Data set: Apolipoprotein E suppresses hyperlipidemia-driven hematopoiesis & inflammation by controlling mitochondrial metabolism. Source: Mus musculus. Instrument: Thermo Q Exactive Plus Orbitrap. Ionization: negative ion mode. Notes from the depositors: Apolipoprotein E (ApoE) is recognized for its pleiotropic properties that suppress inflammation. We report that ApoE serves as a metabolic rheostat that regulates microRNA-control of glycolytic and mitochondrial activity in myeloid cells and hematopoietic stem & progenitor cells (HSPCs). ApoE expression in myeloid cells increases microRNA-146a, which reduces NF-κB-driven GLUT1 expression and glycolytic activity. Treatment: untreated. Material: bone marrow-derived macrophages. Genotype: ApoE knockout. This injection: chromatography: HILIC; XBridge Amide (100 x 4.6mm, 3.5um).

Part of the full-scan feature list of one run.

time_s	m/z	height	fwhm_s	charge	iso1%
223	87.0454	4.2e5	10	-	-
223	253.0718	3.2e5	8	-	-
223	280.0941	2.8e5	7	-	-
223	221.1548	2.8e5	7	-	-
223	746.5170	2.7e5	8	-	-
223	143.9939	2.1e5	7	-	-
223	223.0282	2.0e5	13	-	-
223	60.0182	1.6e5	8	-	-
223	844.6142	1.6e5	8	-	-
223	262.1298	1.4e5	8	-	-
223	143.0350	1.4e5	12	-	-
223	198.0774	1.2e5	7	-	-
223	184.1425	1.2e5	12	-	-
225	214.9883	8.8e5	7	-	-
225	136.8918	8.2e5	8	-	-
225	255.1008	7.4e5	8	-	-
225	199.0073	6.8e5	8	-	-
225	137.0245	5.8e5	8	-	-
225	818.5967	5.6e5	7	1	45
225	766.5462	4.1e5	7	-	-
225	253.1811	3.6e5	12	-	-
225	188.0389	3.3e5	7	-	-
225	393.1330	3.1e5	5	-	-
225	288.1819	3.1e5	8	-	-
225	135.8949	3.0e5	8	-	-
225	315.2180	2.8e5	23	-	-
225	225.0809	2.7e5	10	-	-
225	816.5815	2.6e5	7	-	-
225	209.0820	2.5e5	8	-	-
225	341.1975	2.2e5	20	-	-
225	197.0491	1.8e5	20	-	-
225	290.1692	1.8e5	17	-	-
225	240.1606	1.7e5	7	-	-
225	325.1429	1.7e5	8	-	-
225	132.9002	1.4e5	7	-	-
225	277.1119	1.2e5	18	-	-
225	305.1400	1.2e5	10	-	-
225	339.2178	1.1e5	26	-	-
225	323.1859	1.1e5	16	-	-
225	335.2233	1.1e5	16	-	-
